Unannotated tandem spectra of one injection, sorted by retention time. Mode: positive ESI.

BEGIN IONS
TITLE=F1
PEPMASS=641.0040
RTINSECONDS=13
296.0636 100
297.0675 18
298.0706 11
263.0575 11
261.0342 8
321.0505 8
138.0592 7
362.0953 7
177.0258 6
236.0482 6
429.1148 6
104.1005 6
283.0551 5
392.0663 5
260.0397 5
553.0936 5
391.0341 5
305.0691 5
END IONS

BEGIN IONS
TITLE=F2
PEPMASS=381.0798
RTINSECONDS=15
381.0796 100
144.0667 4
328.1032 3
155.0189 3
END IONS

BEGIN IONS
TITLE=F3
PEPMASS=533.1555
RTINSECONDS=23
362.0966 100
353.0905 47
272.0649 45
191.0384 36
200.0439 24
182.0328 23
281.0699 22
263.0598 20
321.0489 14
363.0969 10
344.0856 9
279.0378 9
261.0288 9
161.0262 7
242.0584 6
282.0745 5
381.0668 5
332.0869 4
END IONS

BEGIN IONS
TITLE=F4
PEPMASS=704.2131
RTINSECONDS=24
365.1050 100
362.0960 32
163.0603 13
325.1130 6
366.1089 6
353.0922 6
145.0493 5
END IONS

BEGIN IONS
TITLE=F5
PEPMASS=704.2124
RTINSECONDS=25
365.1053 100
362.0965 29
163.0604 14
366.1095 6
145.0494 5
325.1125 5
353.0910 5
272.0643 3
END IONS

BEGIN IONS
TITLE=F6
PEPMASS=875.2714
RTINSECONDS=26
362.0964 100
533.1531 13
363.1015 7
533.6572 5
353.0897 4
END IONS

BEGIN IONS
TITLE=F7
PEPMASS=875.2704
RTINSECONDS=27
362.0965 100
533.1532 12
363.1018 8
533.6573 6
353.0938 3
534.1558 3
END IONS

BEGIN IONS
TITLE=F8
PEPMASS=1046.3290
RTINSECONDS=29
362.0973 100
533.1547 40
365.1045 17
533.6554 16
363.1007 8
163.0601 7
343.1227 6
325.1101 4
534.1563 4
END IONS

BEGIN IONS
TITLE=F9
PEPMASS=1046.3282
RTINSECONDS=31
362.0959 100
533.1560 43
533.6560 19
365.1054 16
534.1561 8
325.1139 7
363.0960 6
163.0591 5
364.0915 5
343.1159 4
360.1461 3
END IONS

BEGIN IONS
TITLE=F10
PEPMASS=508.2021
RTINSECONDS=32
120.0797 100
166.0872 69
365.1072 32
149.0588 17
272.0659 15
103.0567 13
167.0890 10
163.0627 10
261.0248 8
264.0713 7
276.0676 7
305.0793 6
143.0286 5
108.0514 5
195.0808 5
182.0405 5
190.9899 4
192.0427 4
END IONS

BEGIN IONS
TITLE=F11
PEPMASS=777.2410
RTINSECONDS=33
362.0983 100
435.1244 81
433.0193 37
397.0402 26
435.0182 26
277.0016 26
436.1169 18
272.0614 14
434.0276 13
337.0190 13
415.0543 9
295.0099 9
111.0488 9
299.1004 7
346.0864 7
307.0704 7
321.0494 7
441.0951 7
END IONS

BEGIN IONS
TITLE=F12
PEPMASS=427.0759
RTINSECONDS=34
279.0368 100
261.0285 46
170.9950 35
237.0270 23
280.0389 22
219.0157 20
177.0100 14
179.0218 12
203.0188 12
297.0535 11
207.0175 10
262.0311 10
189.0050 9
238.0336 8
191.0336 7
362.0974 7
213.0121 7
307.0350 6
END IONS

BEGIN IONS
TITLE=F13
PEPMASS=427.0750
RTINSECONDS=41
279.0385 100
261.0286 40
124.9956 16
189.0036 14
237.0332 11
194.9964 11
231.0127 10
185.0172 9
365.1014 9
201.0069 8
219.0163 8
280.0403 8
207.0161 7
204.0217 7
195.0181 7
167.0262 6
175.0084 6
269.0426 6
END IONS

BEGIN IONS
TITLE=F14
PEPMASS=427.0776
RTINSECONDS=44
279.0389 100
261.0273 32
170.9951 18
177.0058 14
262.0320 14
189.0014 12
185.0090 11
145.0618 9
201.0041 9
152.0253 9
238.0277 8
213.0051 8
231.9557 8
237.0390 8
210.0163 7
272.0661 7
246.0018 7
161.0338 7
END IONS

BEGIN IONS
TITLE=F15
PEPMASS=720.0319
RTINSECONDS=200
183.1490 100
588.3436 64
382.2587 52
156.0782 40
692.3868 38
211.1465 37
340.1832 32
421.2054 30
576.7730 29
693.8015 29
227.1065 28
622.0186 27
176.1241 26
555.6783 25
593.2560 25
112.0862 24
286.1011 24
588.0112 23
END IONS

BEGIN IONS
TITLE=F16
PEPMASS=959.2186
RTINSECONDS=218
286.1748 100
211.1465 20
287.1806 18
183.1507 18
858.9014 13
189.1240 9
858.6547 5
288.1786 5
858.4014 5
901.9726 4
385.2443 4
204.0942 3
912.4286 3
887.9130 3
950.6711 3
143.1340 3
386.2487 3
888.1805 3
END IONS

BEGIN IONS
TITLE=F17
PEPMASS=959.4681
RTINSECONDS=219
286.1750 100
183.1484 31
211.1429 26
287.1812 12
189.1224 8
385.2382 6
713.3364 6
859.4185 5
900.4787 4
129.0787 4
570.8380 4
371.6823 4
872.9409 4
268.1686 4
287.2299 4
825.8770 4
666.6411 3
401.2321 3
END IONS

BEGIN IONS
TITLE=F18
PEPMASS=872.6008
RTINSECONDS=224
286.1750 100
157.1334 37
189.1222 25
129.1056 17
183.1503 16
211.1439 15
764.9494 13
244.0921 10
814.4059 9
840.1442 9
313.1847 9
185.1229 9
742.2017 9
282.9677 8
714.3934 8
172.1087 8
253.0917 8
429.2203 8
END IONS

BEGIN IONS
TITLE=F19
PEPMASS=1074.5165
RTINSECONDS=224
286.1760 100
211.1432 27
183.1472 25
287.1730 11
774.6475 9
189.1222 8
385.2485 8
812.6964 8
940.4639 7
979.1544 7
748.3137 6
751.3438 6
902.3898 5
205.1337 5
979.4678 5
896.7733 5
215.1396 5
310.2179 4
END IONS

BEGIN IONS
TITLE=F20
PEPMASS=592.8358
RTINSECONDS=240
226.1171 100
244.1664 69
217.1326 66
129.1012 55
120.0823 50
444.2389 43
245.1282 40
507.2261 38
296.1745 36
199.1082 34
339.2030 34
582.3592 28
197.1233 26
197.1026 26
268.1296 24
181.1024 22
185.0912 21
115.0846 20
END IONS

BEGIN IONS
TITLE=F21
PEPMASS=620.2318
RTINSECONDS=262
540.0062 100
477.9899 44
558.0150 34
393.9709 23
455.9886 21
413.9771 18
475.9951 17
415.9755 13
331.9537 11
541.0076 9
289.9398 9
333.9527 8
351.9612 7
457.9778 7
309.9478 6
125.9915 6
478.9873 5
353.9551 5
END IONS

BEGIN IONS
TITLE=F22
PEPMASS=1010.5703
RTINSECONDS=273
169.1334 100
280.1640 94
325.1875 90
205.1165 80
396.2236 75
622.3888 73
197.1301 64
862.4777 64
572.3271 63
572.8295 61
211.1445 58
426.2315 56
509.3077 47
183.1534 45
143.1187 41
933.5110 40
415.2560 38
365.2024 36
END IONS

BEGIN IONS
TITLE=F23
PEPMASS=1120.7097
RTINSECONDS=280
410.2387 100
226.1185 87
211.1437 60
340.1599 56
473.2350 55
183.1474 51
318.1420 44
1038.0541 44
453.2471 43
324.2277 42
367.2314 39
282.1794 38
566.3266 37
268.1639 36
217.1327 33
169.0967 33
465.2135 33
245.1257 31
END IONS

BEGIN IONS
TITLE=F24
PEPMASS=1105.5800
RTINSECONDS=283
226.1178 100
183.1476 73
211.1433 70
410.2355 63
1071.5645 55
245.1304 45
340.1591 43
1072.0555 37
453.2490 36
473.2372 34
261.1244 34
136.0760 34
1072.5562 33
318.1458 33
566.3239 33
268.1686 32
217.1319 32
974.0006 32
END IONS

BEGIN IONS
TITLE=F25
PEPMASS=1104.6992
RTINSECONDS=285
226.1185 100
1072.0592 44
340.1627 44
410.2404 43
211.1449 37
453.2492 36
268.1660 33
318.1458 29
973.9967 28
1071.5527 27
367.2276 27
566.3302 27
1073.0712 25
473.2409 25
261.1243 25
973.4922 24
1072.5613 23
776.4604 23
END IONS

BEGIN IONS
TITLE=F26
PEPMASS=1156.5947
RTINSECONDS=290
226.1179 100
211.1435 61
473.2453 48
183.1499 47
245.1285 44
578.2964 39
244.1643 37
318.1442 34
942.4949 34
340.1935 29
268.1611 27
584.8095 27
340.1708 26
487.2924 24
566.3284 24
169.0969 23
474.2435 23
324.2276 22
END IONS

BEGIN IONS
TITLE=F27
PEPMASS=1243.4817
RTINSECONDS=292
226.1189 100
410.2428 78
211.1437 71
566.3259 65
437.2177 64
340.1622 63
268.1674 62
584.3077 57
465.2142 54
578.2976 47
183.1502 46
1168.6063 44
318.1461 43
473.2402 41
683.3699 40
1167.6052 38
453.2466 36
584.8046 36
END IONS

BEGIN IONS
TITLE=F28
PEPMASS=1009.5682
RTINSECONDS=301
226.1183 100
211.1427 66
183.1488 53
354.1782 38
323.1701 36
511.2834 31
624.3690 29
339.2008 29
436.2510 28
245.1286 25
598.3081 22
453.2458 22
410.2393 21
862.4822 19
217.1303 18
268.1649 17
200.1390 17
198.1234 17
END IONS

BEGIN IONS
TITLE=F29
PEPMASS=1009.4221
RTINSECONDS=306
226.1188 100
436.2561 48
211.1432 44
183.1476 43
341.1837 39
339.2042 31
198.1231 29
905.4870 25
323.1707 25
227.1184 18
226.1522 18
129.1010 17
624.3742 16
354.1739 16
598.2979 16
342.1846 16
511.2881 16
101.0708 15
END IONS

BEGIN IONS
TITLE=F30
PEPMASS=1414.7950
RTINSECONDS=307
226.1183 100
341.1824 82
436.2560 25
1245.6635 24
342.1838 19
511.2878 18
624.3704 18
1246.6641 17
323.1691 14
905.4844 14
183.1521 13
887.4759 13
327.1646 13
129.1023 13
533.3009 12
227.1227 12
198.1242 11
324.1537 10
END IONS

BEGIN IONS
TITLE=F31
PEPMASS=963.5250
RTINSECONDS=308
226.1179 100
211.1439 43
183.1492 40
129.1014 24
198.1268 23
354.1736 22
227.1022 20
367.2312 17
323.1718 17
339.2029 17
261.1256 16
340.1993 16
507.2184 15
226.1519 14
470.2355 14
511.2832 14
120.0819 14
282.1741 14
END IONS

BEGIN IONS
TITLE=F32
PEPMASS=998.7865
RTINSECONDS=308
226.1190 100
183.1482 53
211.1431 43
624.3663 29
323.1743 24
436.2522 23
198.1205 23
354.1761 18
282.1865 17
327.1713 17
325.1855 17
381.2144 17
280.1671 16
598.2944 15
101.0699 15
453.2489 15
217.1366 15
324.1744 15
END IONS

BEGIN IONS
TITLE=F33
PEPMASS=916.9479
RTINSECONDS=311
226.1187 100
183.1502 58
211.1436 52
624.3736 33
323.1721 31
354.1771 31
640.3781 28
436.2513 25
470.2403 21
598.2971 19
511.2839 18
169.1333 18
453.2485 17
444.2428 17
217.1332 16
507.2217 16
325.1873 16
197.1273 15
END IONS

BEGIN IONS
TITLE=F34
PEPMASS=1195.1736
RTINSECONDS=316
226.1191 100
268.1277 61
183.1465 40
436.2543 39
511.2848 35
399.2223 32
286.1386 30
339.2000 27
381.2099 25
211.1401 24
470.2390 22
323.1696 21
227.1181 21
507.2326 19
440.2500 19
371.2282 19
309.1560 19
906.4787 18
END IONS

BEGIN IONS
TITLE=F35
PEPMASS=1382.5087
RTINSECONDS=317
1363.7314 100
1364.7318 91
410.2395 57
566.3308 51
226.1170 50
183.1499 50
367.2346 50
480.3166 42
473.2422 40
578.3048 40
268.1666 39
1167.6171 36
682.3717 36
584.3019 31
776.4672 29
211.1447 29
736.3666 28
1168.6045 28
END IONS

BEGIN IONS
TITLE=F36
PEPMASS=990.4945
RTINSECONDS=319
226.1201 100
211.1428 73
183.1467 42
110.0720 35
323.1692 35
624.3708 33
426.2380 31
354.1796 30
640.3813 29
261.1217 28
640.8750 27
511.2837 24
325.1908 24
198.1224 24
101.0724 23
327.1671 20
280.1683 19
115.0857 19
END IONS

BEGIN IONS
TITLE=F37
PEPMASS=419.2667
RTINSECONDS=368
265.1320 100
247.1210 65
211.1014 14
229.1110 14
283.1406 14
266.1353 10
248.1258 6
419.2683 6
END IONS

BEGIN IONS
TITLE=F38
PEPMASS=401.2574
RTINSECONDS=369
265.1314 100
247.1189 57
229.1107 21
211.1000 19
249.1542 18
283.1436 11
327.1813 9
322.0170 8
163.1173 7
289.1600 7
266.1263 7
105.0356 7
175.8974 7
228.9812 7
297.1590 6
331.1419 6
151.1137 6
204.9721 6
END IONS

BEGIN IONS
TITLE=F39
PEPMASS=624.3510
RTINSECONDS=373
622.0280 100
540.0046 14
337.2751 5
477.9885 5
558.0134 5
475.9954 3
455.9892 3
END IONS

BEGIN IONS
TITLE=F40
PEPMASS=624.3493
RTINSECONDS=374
622.0280 100
540.0054 14
477.9893 7
558.0154 6
337.2734 4
475.9952 4
393.9703 3
END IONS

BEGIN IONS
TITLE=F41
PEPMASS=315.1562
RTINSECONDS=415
275.1530 100
293.1613 51
257.1426 31
276.1523 22
239.1301 15
105.0333 10
146.9010 9
311.1720 9
251.0660 9
149.0567 8
130.9816 8
237.9178 8
289.1052 8
278.1932 8
292.1225 7
98.9871 7
111.0815 7
294.1767 7
END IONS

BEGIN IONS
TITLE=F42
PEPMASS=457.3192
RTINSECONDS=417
275.1525 100
293.1633 41
257.1426 24
239.1319 14
276.1574 10
311.1742 5
277.1870 5
294.1676 4
END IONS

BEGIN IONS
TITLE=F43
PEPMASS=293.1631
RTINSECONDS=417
275.1529 100
293.1632 41
257.1436 21
276.1564 19
239.1303 19
240.1355 6
END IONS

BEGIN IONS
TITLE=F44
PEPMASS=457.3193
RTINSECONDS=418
275.1532 100
293.1638 44
257.1432 28
276.1580 13
239.1319 12
294.1665 6
277.1838 5
311.1739 4
END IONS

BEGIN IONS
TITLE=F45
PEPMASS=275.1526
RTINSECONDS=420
275.1544 100
257.1458 30
239.1306 16
258.1519 5
240.1334 5
128.9865 3
252.9312 3
175.0944 2
175.0729 2
86.9778 2
188.0815 2
233.1075 2
234.0852 2
187.0320 2
205.0465 2
END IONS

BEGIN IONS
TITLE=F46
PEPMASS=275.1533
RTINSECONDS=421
275.1523 100
257.1441 31
239.1313 18
240.1379 7
258.1505 5
241.1644 4
128.9878 4
138.9935 3
259.1459 3
127.0103 3
111.0777 3
229.0934 3
145.0112 3
171.0794 3
143.0077 3
173.9926 2
109.0987 2
223.1541 2
END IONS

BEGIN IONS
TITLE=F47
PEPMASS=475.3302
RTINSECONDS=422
275.1532 100
293.1610 66
257.1420 24
311.1739 15
239.1326 15
276.1579 15
225.0098 6
82.0725 6
383.2256 6
307.1040 5
341.2061 5
473.3597 5
231.0751 5
223.1287 5
449.1240 5
439.2982 5
460.3109 4
161.0899 4
END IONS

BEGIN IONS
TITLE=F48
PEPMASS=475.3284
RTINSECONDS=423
275.1537 100
293.1640 45
276.1570 17
257.1434 9
239.1313 6
294.1614 4
457.3131 4
458.3203 3
255.1077 3
247.9323 3
END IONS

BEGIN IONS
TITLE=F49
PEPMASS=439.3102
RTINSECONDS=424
275.1508 100
293.1634 29
257.1413 26
276.1571 19
311.1708 15
239.1300 11
275.2846 9
294.1643 8
351.1862 8
183.0750 8
234.0832 8
257.1833 8
352.9753 7
160.0540 7
309.1337 7
394.2169 7
310.1669 7
315.1577 7
END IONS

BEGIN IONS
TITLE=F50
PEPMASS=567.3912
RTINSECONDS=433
303.1841 100
301.1676 37
285.1736 27
567.3987 21
304.1848 14
267.1622 10
321.1905 9
283.1556 8
302.1728 8
339.2006 8
359.2093 8
375.2377 7
168.9805 7
457.1730 5
109.1027 5
322.2059 5
239.0241 5
249.1087 5
END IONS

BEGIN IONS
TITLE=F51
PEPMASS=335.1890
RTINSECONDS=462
335.1884 100
317.1786 79
318.1835 27
156.9795 17
201.0095 15
179.0165 13
174.9903 12
144.9972 12
297.1280 11
163.0018 11
150.0643 10
165.0231 10
333.1478 9
169.0202 9
140.9811 9
225.0450 8
153.0165 8
168.9965 7
END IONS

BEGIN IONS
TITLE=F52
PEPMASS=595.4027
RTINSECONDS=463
317.1777 100
335.1879 97
336.1878 17
318.1848 11
337.2027 6
323.1543 5
339.1773 5
355.0461 3
400.4868 3
END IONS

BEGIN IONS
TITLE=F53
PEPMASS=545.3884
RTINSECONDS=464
335.1895 100
317.1764 67
318.1812 12
336.1929 11
319.1867 5
353.2133 4
319.2169 4
337.1937 4
185.9962 3
174.1193 3
353.0335 3
301.1524 3
END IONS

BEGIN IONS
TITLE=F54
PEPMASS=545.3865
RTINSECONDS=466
335.1877 100
317.1786 67
318.1805 14
336.1964 11
337.1957 7
146.9754 5
97.1029 5
397.2980 5
159.0466 4
341.0189 4
90.9749 4
379.3362 4
293.9753 4
531.3250 4
END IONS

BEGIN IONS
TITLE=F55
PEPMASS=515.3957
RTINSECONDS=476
231.1423 100
331.2167 99
223.0484 82
350.2566 60
387.2425 53
313.2041 37
350.7593 35
332.2195 34
167.0246 33
405.2447 25
295.1982 18
112.0287 18
149.0150 14
131.0028 13
406.2530 12
313.2692 11
349.2157 11
232.1523 10
END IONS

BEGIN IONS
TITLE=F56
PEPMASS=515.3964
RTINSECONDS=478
331.2169 100
350.2579 80
223.0491 66
231.1426 45
387.2410 45
313.2016 42
332.2156 29
112.0291 29
350.7577 25
149.0121 24
240.1469 22
167.0251 21
405.2466 19
349.2317 17
295.1991 14
388.2454 13
131.0016 12
95.0871 10
END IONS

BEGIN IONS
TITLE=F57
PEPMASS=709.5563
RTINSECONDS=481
353.2663 100
379.2816 65
380.2856 14
354.2694 9
355.2664 3
END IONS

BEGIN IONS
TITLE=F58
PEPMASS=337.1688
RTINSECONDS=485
189.0050 100
319.1993 71
191.0006 60
174.9933 50
167.0025 43
157.0163 41
140.9818 40
143.0000 40
149.0125 40
170.9966 38
195.0691 37
172.9900 33
142.9835 31
128.9826 30
185.0104 28
203.0175 28
165.0104 27
163.0110 27
END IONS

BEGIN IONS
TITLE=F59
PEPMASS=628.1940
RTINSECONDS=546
355.0723 100
299.0588 52
223.0641 51
285.0132 40
356.0772 34
300.0650 34
359.0311 30
225.0442 29
224.0637 22
371.0978 21
303.0200 19
281.0479 16
167.0566 16
286.0121 13
357.0650 13
285.0417 12
301.0512 10
282.0479 10
END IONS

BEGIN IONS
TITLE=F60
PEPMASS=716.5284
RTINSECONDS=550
575.5037 100
576.5066 39
505.3369 13
577.5197 11
447.2853 11
184.0739 10
175.1324 10
337.2751 8
545.3636 8
115.0791 7
165.1338 7
313.2737 6
233.1758 6
306.2821 6
96.0864 6
291.2043 6
117.0910 6
290.9926 5
END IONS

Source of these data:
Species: Homo sapiens
Mass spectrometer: maXis
Extract: methanol-water (4:1)
Clinical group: healthy
Method: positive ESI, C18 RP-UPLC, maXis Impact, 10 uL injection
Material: breast milk
